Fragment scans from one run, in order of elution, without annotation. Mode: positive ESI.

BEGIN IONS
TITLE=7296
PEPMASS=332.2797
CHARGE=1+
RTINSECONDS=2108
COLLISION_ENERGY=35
251.3151 36
268.2441 128
296.3394 336
314.2929 999
END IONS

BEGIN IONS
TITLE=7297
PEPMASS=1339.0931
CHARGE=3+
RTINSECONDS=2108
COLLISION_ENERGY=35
489.1729 51
652.0399 128
765.0853 135
766.1209 53
1044.4059 69
1083.8391 62
1199.0251 51
1353.5468 98
1354.3622 69
1403.1781 185
1476.3258 195
1476.9381 747
1616.5502 65
1624.8392 309
1625.5049 999
1626.4386 51
1681.9595 172
1763.3845 78
END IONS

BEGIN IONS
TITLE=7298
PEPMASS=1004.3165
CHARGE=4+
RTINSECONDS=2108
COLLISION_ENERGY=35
652.1100 113
765.0763 224
902.5966 99
913.5239 105
984.6793 430
990.7664 64
1044.0339 60
1064.6346 122
1083.7593 999
1084.4265 113
1085.6877 45
1113.6904 103
1114.4788 71
1121.4490 272
1175.7260 205
1176.4351 48
1199.1842 98
1353.6442 45
END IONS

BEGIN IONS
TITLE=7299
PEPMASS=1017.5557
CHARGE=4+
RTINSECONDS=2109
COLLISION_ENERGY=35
787.0408 73
836.4233 76
865.0737 106
921.6027 167
960.4227 366
970.7573 103
971.6219 167
982.0310 106
984.1228 242
988.7324 999
990.5420 110
991.2023 218
1064.3168 139
1113.8157 146
1128.7681 68
1198.9569 159
1199.8220 80
1353.5670 71
END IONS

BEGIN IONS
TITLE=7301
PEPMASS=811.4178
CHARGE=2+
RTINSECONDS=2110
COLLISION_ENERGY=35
666.0357 133
679.8501 321
680.4567 229
681.0668 95
722.6765 140
727.7440 47
736.5816 999
737.4974 196
788.1017 204
789.0500 43
793.6313 84
801.7430 67
994.4902 45
1065.5042 88
1164.5575 186
1165.5677 114
1221.5120 83
1222.5612 45
END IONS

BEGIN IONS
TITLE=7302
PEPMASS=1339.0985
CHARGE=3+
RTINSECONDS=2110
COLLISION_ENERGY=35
489.1716 41
652.0698 134
765.0797 159
1044.0640 62
1084.1426 35
1121.5750 34
1199.0308 37
1353.9768 100
1402.8698 52
1403.7129 63
1427.2950 34
1476.6589 482
1477.4634 186
1534.0637 36
1625.2524 999
1625.9495 408
1681.7958 75
1682.4874 37
END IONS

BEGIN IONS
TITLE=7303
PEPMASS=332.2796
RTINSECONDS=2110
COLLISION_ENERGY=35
251.1873 46
268.3291 151
296.3383 336
314.1459 999
END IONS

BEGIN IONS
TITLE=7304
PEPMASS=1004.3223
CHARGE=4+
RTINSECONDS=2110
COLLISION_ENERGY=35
489.0965 81
651.9865 185
765.1858 246
766.3898 53
913.3466 73
914.5300 56
935.6771 154
984.5427 453
1044.2471 72
1064.3994 122
1083.8611 999
1084.8215 119
1113.8132 183
1121.5902 417
1175.7263 257
1176.3647 83
1198.8501 59
1353.6635 59
END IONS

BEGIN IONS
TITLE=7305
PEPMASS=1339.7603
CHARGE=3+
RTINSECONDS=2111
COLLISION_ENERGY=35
489.1866 32
652.0145 84
652.9436 30
765.1190 78
766.1038 32
1044.2034 30
1121.8850 50
1403.0233 41
1403.8800 78
1476.4694 87
1477.1866 411
1477.9407 87
1624.8900 74
1625.9048 999
1682.6849 70
END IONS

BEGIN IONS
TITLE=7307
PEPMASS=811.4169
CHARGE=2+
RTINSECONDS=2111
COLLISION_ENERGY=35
665.8254 73
666.5683 56
680.0651 471
681.0130 120
722.6824 96
727.8185 51
736.5824 999
737.4793 207
788.1053 197
789.1839 43
793.6304 89
801.7902 72
994.4721 42
1065.4573 69
1066.4757 42
1164.5485 175
1165.5686 119
1221.6343 61
END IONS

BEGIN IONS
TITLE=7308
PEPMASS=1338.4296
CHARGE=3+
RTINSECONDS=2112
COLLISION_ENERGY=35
489.0939 62
651.9821 242
652.9155 132
765.0441 244
766.2366 51
1044.1851 153
1198.7065 55
1353.9182 150
1403.1764 152
1476.6825 967
1477.4122 396
1478.2384 84
1617.4015 59
1625.3479 999
1626.0177 860
1644.8956 51
1682.2738 224
1763.3700 125
END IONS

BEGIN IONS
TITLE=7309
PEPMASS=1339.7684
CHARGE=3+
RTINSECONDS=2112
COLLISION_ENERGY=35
488.9437 56
652.0366 126
653.0881 50
765.1108 160
766.1212 64
1044.0973 73
1121.8508 50
1198.7833 45
1199.5742 34
1403.0205 44
1403.7734 95
1476.5564 214
1477.2828 621
1533.5300 35
1625.1021 248
1625.7672 999
1626.4867 345
1682.1902 120
END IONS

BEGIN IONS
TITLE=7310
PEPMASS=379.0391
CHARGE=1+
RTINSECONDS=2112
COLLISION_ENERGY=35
309.9824 346
310.9474 999
END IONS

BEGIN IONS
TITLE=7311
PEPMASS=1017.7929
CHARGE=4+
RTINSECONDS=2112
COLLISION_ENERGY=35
773.0668 130
836.5266 164
865.2861 105
907.3386 100
921.2253 181
921.9084 183
960.2740 432
971.0316 190
983.9708 434
988.5652 999
990.8132 520
991.5955 100
1055.3708 121
1064.2800 226
1113.7625 114
1128.7983 113
1199.3938 139
1248.4204 99
END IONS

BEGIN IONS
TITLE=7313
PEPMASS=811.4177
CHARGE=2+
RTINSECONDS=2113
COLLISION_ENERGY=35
666.0411 195
680.1077 812
681.0219 159
722.6055 193
727.7599 81
736.2989 969
737.0482 999
788.0607 332
789.0524 80
793.6140 115
802.0715 79
994.4307 69
1065.4587 128
1066.4799 63
1164.5712 305
1165.6067 142
1221.5709 98
1222.5908 72
END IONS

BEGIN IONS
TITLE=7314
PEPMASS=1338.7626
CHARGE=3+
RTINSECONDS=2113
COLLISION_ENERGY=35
652.0374 170
653.4464 37
765.3723 47
1044.3707 48
1121.8357 164
1288.2739 56
1309.5223 43
1353.3469 160
1362.1614 91
1403.4120 89
1476.9215 879
1561.3875 49
1616.8119 82
1624.8295 121
1625.7269 999
1682.0063 138
1751.1017 53
1763.6014 71
END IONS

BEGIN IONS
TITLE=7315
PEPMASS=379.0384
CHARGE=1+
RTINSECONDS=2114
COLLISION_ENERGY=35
309.9879 290
310.9700 999
END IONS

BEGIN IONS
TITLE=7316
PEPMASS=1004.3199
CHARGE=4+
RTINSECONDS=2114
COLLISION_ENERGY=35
489.1583 68
652.0623 161
764.9045 237
842.3289 146
902.6597 108
913.5306 201
914.6580 169
935.6949 149
984.4893 474
1063.9825 74
1083.6368 999
1084.3892 148
1113.8258 120
1121.3318 235
1122.0920 84
1175.7964 410
1198.8254 148
1353.4261 149
END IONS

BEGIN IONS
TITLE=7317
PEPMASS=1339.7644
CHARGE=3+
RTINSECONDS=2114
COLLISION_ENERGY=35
489.0967 52
652.0414 129
652.9984 34
765.1253 107
766.2477 50
1044.1296 61
1045.1545 32
1084.0176 31
1121.9679 43
1198.8693 53
1403.1504 32
1403.7697 55
1476.6617 311
1477.4635 433
1533.6448 41
1625.2025 317
1626.0052 999
1682.2048 112
END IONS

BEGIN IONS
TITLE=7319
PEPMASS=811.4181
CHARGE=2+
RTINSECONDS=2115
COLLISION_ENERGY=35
666.0939 157
680.0632 550
681.0729 112
722.3613 91
723.1060 79
728.0007 55
736.5945 999
737.5331 210
788.0800 196
788.9129 43
793.2186 72
794.1191 48
801.6240 67
1065.5100 76
1164.5466 176
1165.5321 100
1221.4884 78
1222.6097 44
END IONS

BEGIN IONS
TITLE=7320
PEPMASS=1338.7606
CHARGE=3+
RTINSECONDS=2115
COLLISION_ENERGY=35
1274.5444 999
END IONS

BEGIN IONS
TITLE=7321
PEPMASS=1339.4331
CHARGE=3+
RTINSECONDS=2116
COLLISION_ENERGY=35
489.1064 87
652.0322 161
653.0588 40
765.0931 160
766.1520 59
1044.1792 44
1045.1320 52
1121.7914 50
1353.7296 49
1403.0847 115
1403.8021 66
1476.1366 40
1476.9742 866
1533.2216 59
1625.2946 886
1625.9585 999
1681.8801 119
1682.5872 112
END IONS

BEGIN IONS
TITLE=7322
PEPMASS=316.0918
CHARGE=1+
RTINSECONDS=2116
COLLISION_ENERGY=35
204.1927 369
211.0237 187
218.1483 195
227.1073 183
241.8067 307
255.2030 240
261.0447 999
265.0487 183
270.2876 241
273.0976 446
275.1995 463
288.2074 396
290.0237 241
295.2654 542
298.3147 455
306.9565 198
308.1737 409
312.9685 218
END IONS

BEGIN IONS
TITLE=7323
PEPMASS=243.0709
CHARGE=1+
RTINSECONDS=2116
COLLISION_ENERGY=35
115.0114 353
130.9539 70
155.1032 86
158.8149 80
167.1575 52
173.1986 117
184.9207 55
196.9126 123
201.1548 73
201.9440 981
207.2664 147
219.8131 149
221.1301 92
225.1424 651
226.8010 339
234.2623 396
235.2210 999
236.0727 184
END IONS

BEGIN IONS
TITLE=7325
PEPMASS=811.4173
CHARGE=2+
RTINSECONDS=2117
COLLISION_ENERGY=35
665.7892 65
666.5759 76
679.8906 327
680.5483 249
722.3941 73
723.0760 77
736.5787 999
737.4888 189
788.0211 154
789.1095 48
793.5940 70
801.8898 86
1065.5145 51
1066.4973 45
1164.5253 166
1165.5164 104
1221.7137 66
1222.6455 47
END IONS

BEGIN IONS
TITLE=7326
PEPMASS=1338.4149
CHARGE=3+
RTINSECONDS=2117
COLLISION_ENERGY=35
651.5377 183
652.3080 90
748.2668 71
764.9938 162
1193.6743 128
1293.7526 128
1353.7374 175
1403.3221 132
1476.7164 999
1477.4521 74
1625.1976 797
1625.8663 283
1627.2939 88
1679.9696 144
1681.8990 125
1736.1298 92
1763.6346 153
1980.0028 134
END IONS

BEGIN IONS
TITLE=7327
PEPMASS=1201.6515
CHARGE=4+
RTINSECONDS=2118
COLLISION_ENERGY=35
902.0876 555
1001.8746 431
1023.5785 292
1049.4481 648
1067.4863 498
1157.3688 721
1173.5480 497
1291.5728 242
1343.2351 457
1436.4918 493
1448.6019 999
1489.2848 283
1538.5603 295
1644.7953 294
1739.8287 637
1748.7253 579
1749.6915 557
1944.4641 283
END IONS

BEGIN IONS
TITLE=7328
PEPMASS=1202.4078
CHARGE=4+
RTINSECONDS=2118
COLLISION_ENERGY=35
1040.3044 356
1041.1091 367
1081.4314 397
1098.9467 263
1139.4215 437
1153.7725 532
1168.8184 447
1169.6818 303
1177.9185 367
1216.9192 320
1249.3683 310
1255.5190 924
1256.1366 515
1326.4064 299
1349.8883 602
1387.9105 999
1465.9009 886
1883.5891 527
END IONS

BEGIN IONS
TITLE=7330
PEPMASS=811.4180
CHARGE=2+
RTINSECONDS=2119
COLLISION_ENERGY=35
666.0737 127
680.0599 481
680.9581 92
722.6752 132
727.9810 36
736.6238 999
737.5493 157
788.0851 191
789.0523 42
793.1833 73
794.0233 50
801.7296 52
994.5037 44
1065.4716 61
1066.4443 46
1164.5625 166
1165.5879 89
1221.5892 62
END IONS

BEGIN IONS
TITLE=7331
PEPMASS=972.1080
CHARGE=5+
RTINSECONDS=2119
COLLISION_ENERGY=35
595.4854 246
601.4019 266
639.1277 383
753.0419 242
901.5578 284
933.6880 244
1112.4718 201
1113.2742 324
1132.2346 599
1167.5286 323
1168.3247 401
1197.4138 197
1268.1042 320
1295.9921 659
1296.8333 999
1369.8246 734
1462.5408 407
1463.4009 910
END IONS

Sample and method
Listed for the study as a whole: Allium tuberosum, Allium fistulosum x Allium tuberosum, Allium fistulosum, blank sample
MS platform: LTQ-FT (Thermo Fisher Scientific)
Run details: cultivar: Kinumidori; organism: Allium tuberosum; tissue: leaf
Title: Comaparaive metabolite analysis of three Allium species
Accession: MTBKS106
